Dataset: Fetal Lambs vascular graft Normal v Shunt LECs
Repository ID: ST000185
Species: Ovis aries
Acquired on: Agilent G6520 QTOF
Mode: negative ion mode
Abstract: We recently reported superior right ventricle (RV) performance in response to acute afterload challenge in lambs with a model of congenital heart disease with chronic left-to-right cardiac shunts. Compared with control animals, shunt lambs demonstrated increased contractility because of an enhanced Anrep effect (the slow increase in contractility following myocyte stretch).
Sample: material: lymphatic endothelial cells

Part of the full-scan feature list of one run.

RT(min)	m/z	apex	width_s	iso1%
17.41	207.066	2.8e3	46	-
17.43	235.006	5.2e3	52	-
17.50	150.042	2.0e3	10	-
17.51	400.003	2.5e3	12	-
17.55	362.050	1.9e5	11	13
17.55	384.031	1.9e4	12	14
17.55	725.106	1.0e4	8	28
17.55	440.026	4.8e3	11	27
17.55	747.086	4.2e3	9	29
17.55	406.012	2.1e3	13	-
17.68	192.993	2.7e3	7	-
17.80	254.901	1.9e3	175	-
17.85	433.294	2.1e3	291	42
17.86	174.954	2.0e3	25	-
17.93	784.149	3.2e3	15	35
17.95	292.890	2.2e3	22	-
17.98	136.937	2.7e3	33	-
18.00	232.924	3.5e3	29	-
18.08	192.996	3.2e3	44	-
18.11	197.039	7.8e3	7	-
18.11	378.989	3.0e3	8	-
18.11	456.964	2.6e3	5	-
18.13	316.972	5.2e3	8	12
18.13	318.977	2.6e3	13	-
18.13	177.040	2.3e3	11	-
18.15	275.017	1.4e5	11	7
18.15	296.997	1.6e4	11	9
18.15	551.039	1.1e4	9	16
18.15	573.020	3.5e3	9	-
18.16	312.970	2.6e3	12	-
18.23	390.033	5.0e3	7	-
18.25	391.032	2.1e4	8	17
18.25	129.019	8.4e3	15	7
18.25	147.029	5.1e3	14	-
18.25	235.007	4.9e3	89	-
18.26	191.019	2.0e5	13	7
18.26	85.029	2.8e3	12	-
18.26	405.025	2.6e3	7	-
18.28	173.008	2.6e4	14	8
18.28	117.019	8.7e3	14	7
18.28	212.999	6.3e3	10	-
18.28	154.997	6.1e3	15	8
18.30	111.008	8.0e3	13	8
18.30	194.988	1.9e3	11	-
18.33	214.995	2.0e3	10	-
18.38	294.993	1.0e4	21	14
18.38	641.998	3.3e3	12	26
18.38	293.996	2.7e3	21	-
18.40	742.067	1.7e5	10	25
18.40	620.018	5.9e4	10	18
18.40	764.046	2.1e4	12	29
18.40	309.505	7.2e3	12	21
18.40	753.057	3.7e3	8	55
18.40	780.022	3.4e3	15	32
18.40	802.031	1.8e3	10	35
18.41	663.979	2.9e3	12	29
18.43	372.970	6.9e3	30	23
18.50	928.058	3.2e3	8	37
18.53	197.039	3.7e3	30	-
18.55	370.977	1.2e4	6	15
18.55	207.005	6.2e3	20	-
18.55	392.958	3.6e3	6	14
18.55	288.960	3.3e3	11	-
18.55	394.926	3.0e3	7	-
18.55	248.971	2.9e3	87	-
18.56	184.985	4.7e4	21	4
18.56	206.966	9.3e3	11	-
18.56	226.942	9.0e3	10	-
18.56	366.936	5.4e3	9	-
18.56	444.913	2.3e3	6	-
18.56	304.922	2.0e3	10	-
18.71	207.065	3.1e3	47	-
18.73	340.940	7.7e3	13	17
18.73	418.914	3.0e3	21	25
18.73	166.976	2.5e3	14	-
18.75	262.962	9.6e3	11	-
18.75	192.992	2.4e3	4	-
18.76	244.962	3.1e3	25	-
18.76	174.949	3.1e3	18	-
18.78	612.012	2.1e3	10	41
18.80	408.010	1.8e3	15	-
18.81	447.997	2.1e4	12	19
18.81	508.009	3.4e3	10	32
18.81	853.047	2.9e3	8	31
18.81	463.015	2.3e3	14	-
18.81	158.924	2.2e3	8	-
18.83	426.021	1.5e5	12	13
18.83	441.039	1.6e4	12	-
18.83	440.038	3.2e3	11	-
18.83	463.976	2.3e3	14	24
18.83	158.926	2.2e3	16	-
18.83	487.978	2.2e3	14	33
18.85	503.998	4.4e3	12	-
18.85	875.023	2.0e3	9	30
18.85	956.973	1.8e3	205	-
18.86	346.055	3.9e3	16	25
18.90	476.987	3.0e3	11	67
18.91	134.047	4.1e3	16	12
18.91	263.476	2.4e3	15	-
18.93	505.987	2.6e4	15	16
18.93	396.860	1.9e3	9	44
18.93	474.841	1.8e3	8	-
18.95	527.957	2.8e4	14	26
18.95	587.976	6.9e3	15	25
18.95	174.955	1.8e3	5	-
18.96	549.941	3.7e3	15	28
18.96	392.901	2.5e3	15	-
18.98	122.032	2.2e3	87	-
19.05	400.905	3.6e3	14	-
19.08	148.965	6.6e3	11	-
19.08	376.913	1.9e3	6	20
19.08	394.921	1.9e3	4	-
19.10	166.975	2.5e4	8	7
19.10	78.959	9.4e3	8	-
19.10	244.954	9.4e3	11	10
19.10	334.956	7.5e3	7	13
19.10	226.941	5.5e3	10	13
19.10	188.952	2.2e3	8	21
19.11	174.951	2.3e3	14	-
19.13	322.929	8.4e3	14	-
19.13	156.937	4.6e3	12	-
19.13	234.914	2.3e3	13	-
19.23	77.040	2.0e3	90	-
19.25	165.019	1.8e4	189	-
19.31	116.959	1.9e3	27	-
19.36	232.924	3.9e3	37	-
19.53	116.956	2.0e3	22	-
19.58	244.965	2.4e3	27	-
19.63	362.049	2.6e3	20	-
19.65	442.016	1.2e5	12	14
19.65	463.991	2.2e4	13	21
19.65	485.974	2.9e3	11	-
19.66	519.992	4.1e3	12	22
19.66	244.965	2.3e3	151	-
19.66	197.039	2.0e3	29	-
19.68	479.970	2.1e3	12	-
19.73	492.983	1.9e3	8	47
19.78	271.472	2.1e3	15	-
19.78	201.025	2.1e3	218	-
19.78	458.921	1.9e3	7	-
19.80	338.987	5.8e4	10	8
19.80	360.969	8.2e3	10	11
19.80	398.954	3.8e3	10	-
19.81	603.969	3.0e3	14	34
19.81	174.952	2.0e3	12	-
19.83	543.952	1.9e4	16	27
19.83	521.981	1.8e4	18	16
19.86	565.934	3.1e3	16	-
19.91	235.010	4.1e3	28	-
19.91	192.993	2.4e3	30	-
19.93	405.054	3.2e3	13	-
19.93	676.036	3.0e3	12	55
19.93	207.066	2.9e3	71	-
19.95	846.068	3.0e3	12	29
19.96	808.117	2.1e5	10	28
19.96	403.555	1.2e5	11	31
19.96	830.095	2.3e4	11	35
19.96	134.047	4.5e3	13	-
19.96	433.538	3.7e3	12	47
19.96	336.027	2.2e3	8	-
19.96	819.104	2.0e3	8	88
19.96	850.079	1.9e3	10	56
19.98	414.544	6.8e3	12	34
19.98	728.149	2.5e3	11	29
19.98	852.078	2.2e3	11	41
19.98	673.062	1.9e3	12	30
20.03	192.994	2.2e3	13	-
20.03	792.101	2.1e3	12	32
20.05	395.547	1.9e3	11	36
20.11	387.550	1.0e4	11	34
20.11	388.545	2.0e3	9	27
20.13	776.106	1.3e4	11	29
20.13	798.084	3.5e3	10	34
20.15	192.992	2.1e3	10	-
20.18	744.081	7.4e3	14	30
20.21	382.548	4.4e3	17	28
20.23	766.102	4.0e3	16	26
20.23	371.537	2.4e3	12	37
20.25	412.828	2.3e3	29	-
20.36	249.018	6.3e3	519	-
20.36	192.996	2.3e3	5	-
20.40	235.011	3.5e3	10	-
20.46	194.885	1.9e3	20	-
20.48	192.993	2.1e3	28	-
20.55	235.008	3.5e3	14	-
20.56	426.021	2.2e3	13	-
20.56	174.956	1.9e3	52	-
20.73	248.970	1.9e3	39	-
21.00	194.884	2.2e3	11	-
21.00	254.902	1.9e3	35	-
21.01	194.936	2.2e3	87	-
21.01	192.992	1.9e3	12	-
21.43	194.885	1.9e3	58	-
21.56	433.294	1.8e3	118	-
21.85	235.017	2.7e3	22	-
21.98	194.937	2.3e3	41	-
22.05	254.902	2.0e3	68	-
22.20	235.002	2.9e3	9	-
22.20	235.034	2.2e3	10	-
22.20	192.993	2.1e3	69	-
22.21	310.901	1.9e3	70	-
22.23	254.904	1.9e3	7	-
22.33	194.881	2.0e3	119	-
22.43	412.829	2.7e3	146	-
22.45	194.884	2.1e3	12	-
22.55	414.861	2.6e3	46	-
22.70	475.840	2.5e3	110	-
22.75	192.993	1.9e3	26	-
22.86	254.902	2.0e3	56	-
23.06	235.023	2.4e3	14	-
23.13	414.863	2.8e3	30	-
23.15	436.860	1.9e3	16	-
23.23	235.018	2.2e3	9	-
23.28	134.965	1.9e3	120	-
23.30	412.828	3.0e3	40	-
23.40	156.945	2.0e3	8	-
23.40	254.904	1.9e3	7	-
23.41	436.855	1.8e3	12	-
23.48	192.994	1.9e3	30	-
23.58	968.000	2.0e3	163	-
23.60	476.839	2.7e3	136	-
23.60	254.903	2.1e3	25	-
23.63	518.847	2.3e3	17	-
23.73	436.857	1.9e3	57	32
23.76	207.066	3.9e3	241	-
23.81	476.839	2.4e3	32	-
23.86	412.827	3.2e3	56	-
23.91	352.853	2.4e3	6	-
23.93	414.867	2.6e3	13	-
23.98	254.905	2.0e3	12	-
24.00	235.020	2.2e3	15	-
24.08	244.965	2.1e3	128	-
24.11	518.849	2.3e3	164	-
24.13	436.860	1.8e3	17	-
24.21	242.966	3.4e3	635	-
24.23	335.901	3.1e3	216	-
24.28	578.815	2.7e3	198	-
24.35	235.027	2.5e3	8	-
24.35	176.929	1.9e3	96	-
24.35	535.807	1.8e3	174	-
24.40	414.866	3.3e3	48	-
24.45	440.864	2.4e3	176	-
24.50	194.937	3.1e3	212	-
24.51	116.959	3.1e3	305	-
24.55	254.901	1.8e3	13	-
24.56	338.895	2.3e3	135	-
24.71	474.841	8.5e3	274	-
24.73	436.858	1.9e3	45	-
24.76	194.879	2.2e3	72	-
24.78	337.897	3.0e3	203	-
24.88	244.965	2.1e3	36	-
25.00	310.901	2.6e3	183	-
25.00	535.807	2.0e3	54	-
25.21	175.043	9.0e3	433	-
25.21	258.920	4.5e3	272	18
25.26	136.937	6.9e3	247	-
25.26	436.856	1.9e3	6	-
25.28	456.831	3.6e3	259	-
25.28	120.038	2.3e3	147	-
25.35	338.896	2.2e3	62	-
25.38	244.965	2.2e3	26	-
25.40	398.862	3.2e3	252	-
25.40	235.027	2.8e3	15	-
25.40	194.882	2.1e3	8	-
25.50	292.890	6.7e3	280	-
25.50	440.867	1.9e3	7	-
25.51	156.946	2.8e3	218	-
25.51	192.883	2.0e3	185	-
25.53	279.232	3.6e3	436	-
25.58	207.067	4.3e3	110	-
25.60	336.897	1.1e4	241	-
25.61	172.957	3.0e4	275	-
25.61	232.924	8.1e3	311	-
25.63	475.841	3.2e3	176	-
25.63	410.853	2.0e3	12	29
25.65	440.865	2.0e3	7	-
25.66	534.807	4.2e3	255	-
25.66	173.957	3.6e3	247	-
25.66	174.955	3.3e3	251	-
25.66	155.947	3.1e3	203	-
25.68	242.966	3.3e3	42	-
25.70	154.947	2.4e4	286	-
25.71	217.002	4.0e3	684	-
25.73	396.863	1.1e4	244	31
25.75	119.036	3.1e4	708	-
25.75	414.862	3.5e3	60	-
25.75	412.828	3.4e3	73	-
25.75	395.867	3.0e3	213	-
25.75	352.856	2.9e3	228	-
25.75	476.840	2.8e3	96	-
25.93	263.035	7.5e3	160	-
25.95	983.995	2.6e3	51	-
25.98	436.858	2.0e3	34	-
26.00	438.855	1.8e3	110	-
26.01	121.030	6.9e3	84	-
26.03	476.839	3.1e3	53	-
26.03	254.901	2.2e3	9	-
26.03	706.992	1.9e3	28	-
26.06	235.024	2.3e3	13	-
26.06	518.849	2.3e3	49	39
26.06	186.973	2.0e3	20	-
26.15	156.947	2.5e3	9	-
26.18	578.814	2.6e3	46	43
26.21	535.807	2.0e3	51	-
26.23	397.864	3.8e3	55	-
26.28	396.864	1.2e4	54	-
26.30	398.861	3.5e3	54	-
26.31	412.827	3.7e3	60	-
26.31	395.867	3.3e3	54	-
26.31	116.960	3.1e3	69	-
26.33	475.841	3.3e3	53	-
26.35	165.018	5.4e3	85	-
26.35	414.866	3.5e3	50	-
26.38	192.884	1.9e3	51	-
26.40	534.807	4.9e3	50	-
26.41	474.841	9.0e3	55	-
26.41	473.845	2.3e3	55	-
26.43	456.830	3.8e3	54	-
26.43	234.921	1.9e3	33	-
26.45	258.920	4.7e3	59	-
26.45	414.863	3.2e3	9	-
26.48	254.902	2.2e3	35	-
26.50	173.957	4.4e3	74	-
26.53	336.898	1.2e4	55	-
26.53	194.881	2.2e3	33	-
26.58	335.901	3.5e3	55	-
26.58	194.938	3.5e3	55	-
26.58	156.946	3.0e3	70	-
26.58	274.881	2.5e3	48	-
26.58	440.864	2.5e3	54	34
26.60	338.896	2.7e3	55	-
26.60	235.018	2.2e3	8	-
26.66	172.957	3.8e4	78	-
26.66	352.856	3.6e3	61	-
26.66	155.947	3.5e3	81	-
26.68	337.897	3.4e3	57	-
26.68	186.974	2.4e3	57	-
26.70	292.891	1.1e4	64	-
26.70	174.956	3.8e3	70	-
26.70	235.001	2.6e3	11	-
26.70	233.924	2.0e3	53	-
26.71	154.947	3.2e4	83	-
26.71	370.868	3.2e3	62	-
26.73	232.924	1.1e4	100	-
26.73	136.937	8.5e3	75	-
26.76	293.890	2.6e3	41	-
26.76	294.889	2.2e3	61	-
26.80	310.901	4.3e3	49	-
26.83	244.965	2.4e3	19	-
26.85	330.983	1.9e3	11	-
26.88	225.010	3.8e3	6	21
26.90	433.295	4.4e3	41	32
26.90	380.976	2.3e3	13	-
26.91	235.181	3.7e3	26	-
26.91	199.170	3.1e3	15	17
26.93	194.937	2.4e3	8	-
26.96	265.148	3.5e4	9	13
26.96	439.113	2.9e3	12	28
27.00	227.202	3.0e3	13	20
27.01	248.973	3.5e4	19	4
27.01	311.169	6.7e3	10	-
27.01	256.236	2.1e3	20	-
27.01	293.178	1.8e3	17	-
27.03	325.184	2.7e3	231	24
27.06	235.021	2.7e3	15	-
27.06	254.901	1.9e3	51	-
27.16	1040.036	2.2e3	160	-
27.16	412.830	2.1e3	13	-
27.21	286.911	1.9e3	131	-
27.46	412.830	2.2e3	41	-
27.51	475.841	1.9e3	136	-
27.78	474.842	4.9e3	166	-
27.81	534.808	2.3e3	149	44
27.88	414.859	1.8e3	56	-
27.93	121.033	2.5e3	18	-
28.06	412.833	1.9e3	31	-
28.08	193.023	1.9e3	8	-
28.13	302.988	2.0e3	77	27
28.20	397.864	1.9e3	74	-
28.21	235.019	2.7e3	24	-
28.21	193.032	2.1e3	9	-
28.28	121.035	2.1e3	9	-
28.33	456.832	2.0e3	129	-
28.48	266.149	2.1e3	27	-
28.53	194.895	2.2e3	5	-
28.55	179.014	4.5e3	426	-
28.56	121.034	1.9e3	84	-
28.63	235.021	2.7e3	8	-
28.63	412.837	1.9e3	13	-
28.66	171.138	2.3e3	131	-
28.70	193.034	1.9e3	5	-
28.93	235.021	2.6e3	8	-
29.01	193.026	2.2e3	7	-
29.29	194.889	2.0e3	14	-
29.31	235.019	2.7e3	12	-
29.39	282.251	2.0e3	118	-
29.41	194.896	2.1e3	19	-
29.49	249.014	7.4e3	163	-
29.49	193.030	1.9e3	11	-
29.73	199.170	2.0e3	92	-
